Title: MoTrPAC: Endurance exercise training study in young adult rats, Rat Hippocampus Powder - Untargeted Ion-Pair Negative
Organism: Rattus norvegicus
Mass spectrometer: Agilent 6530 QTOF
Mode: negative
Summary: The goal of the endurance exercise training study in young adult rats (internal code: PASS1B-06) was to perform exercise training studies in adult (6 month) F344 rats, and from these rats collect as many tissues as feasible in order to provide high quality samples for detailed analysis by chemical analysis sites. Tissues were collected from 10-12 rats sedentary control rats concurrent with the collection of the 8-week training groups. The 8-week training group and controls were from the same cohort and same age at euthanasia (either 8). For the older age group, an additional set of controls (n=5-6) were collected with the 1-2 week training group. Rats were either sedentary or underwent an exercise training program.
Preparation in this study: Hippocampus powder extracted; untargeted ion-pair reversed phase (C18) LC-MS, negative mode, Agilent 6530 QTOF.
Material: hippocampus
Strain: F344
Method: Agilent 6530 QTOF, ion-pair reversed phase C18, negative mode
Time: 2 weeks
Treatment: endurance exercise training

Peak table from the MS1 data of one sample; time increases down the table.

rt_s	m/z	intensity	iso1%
61	816.931	1.5e3	-
62	1051.936	1.9e3	-
63	774.959	4.2e3	-
63	1134.939	3.1e3	-
64	1018.983	4.5e3	-
64	757.982	3.8e3	-
64	954.950	3.7e3	-
64	968.931	3.7e3	-
64	365.055	3.6e3	-
64	690.953	2.9e3	-
64	1133.939	1.8e3	-
64	1192.920	1.7e3	106
65	299.021	4.1e3	-
65	254.984	3.7e3	-
65	1094.922	2.2e3	-
65	383.027	2.1e3	-
65	382.031	2.0e3	-
65	487.028	2.0e3	-
66	1107.006	4.4e3	-
66	942.860	3.7e3	-
66	159.000	3.7e3	-
66	1048.959	2.9e3	89
66	783.059	2.8e3	-
66	1096.903	2.8e3	-
66	881.038	2.7e3	-
66	1038.850	2.6e3	-
66	241.008	2.6e3	-
66	1179.402	2.5e3	-
66	788.936	2.5e3	-
66	1140.440	2.4e3	-
66	1194.895	2.3e3	-
66	984.435	2.2e3	-
66	650.913	1.9e3	-
67	649.048	5.4e3	-
67	1123.423	5.3e3	93
67	1195.933	5.3e3	99
67	1023.936	5.2e3	-
67	1178.906	5.1e3	-
67	1146.939	4.7e3	70
67	940.862	4.7e3	-
67	1031.929	4.5e3	-
67	1172.413	4.5e3	81
67	1039.913	4.5e3	-
67	1156.435	4.3e3	-
67	1097.950	4.0e3	105
67	1106.445	4.0e3	-
67	1074.432	4.0e3	65
67	1082.422	4.0e3	119
67	1090.410	3.9e3	-
67	1146.879	3.9e3	-
67	1048.898	3.9e3	-
67	1114.435	3.8e3	167
67	1026.866	3.8e3	-
67	1015.949	3.8e3	72
67	1171.416	3.8e3	-
67	536.955	3.7e3	-
67	1163.425	3.7e3	216
67	1089.409	3.6e3	-
67	1097.891	3.5e3	-
67	1065.445	3.5e3	171
67	469.058	3.4e3	-
67	1155.437	3.4e3	-
67	1130.410	3.4e3	98
67	1073.432	3.4e3	-
67	999.911	3.2e3	-
67	966.958	3.2e3	-
67	864.984	3.0e3	-
67	1033.428	3.0e3	135
67	1124.849	2.8e3	-
67	1041.418	2.7e3	-
67	1189.444	2.6e3	-
67	1032.429	2.5e3	-
67	911.043	2.4e3	-
67	1057.452	2.4e3	-
67	701.053	2.4e3	-
67	1181.955	2.4e3	-
67	1040.417	2.3e3	-
67	941.926	2.3e3	-
67	520.985	2.2e3	-
67	1098.457	1.9e3	109
67	815.005	1.7e3	-
67	717.022	1.5e3	-
68	1121.916	5.5e3	-
68	928.886	5.1e3	-
68	1180.406	4.3e3	125
68	1107.943	4.2e3	-
68	982.936	4.1e3	99
68	1137.901	3.9e3	-
68	1122.422	3.6e3	-
68	967.955	3.5e3	-
68	602.989	3.4e3	-
68	1196.438	3.3e3	160
68	1181.401	3.0e3	-
68	1024.439	3.0e3	-
68	968.940	2.4e3	-
68	1108.994	2.3e3	-
73	242.080	3.5e3	-
73	361.140	3.2e3	-
73	316.117	3.1e3	-
73	127.052	2.3e3	-
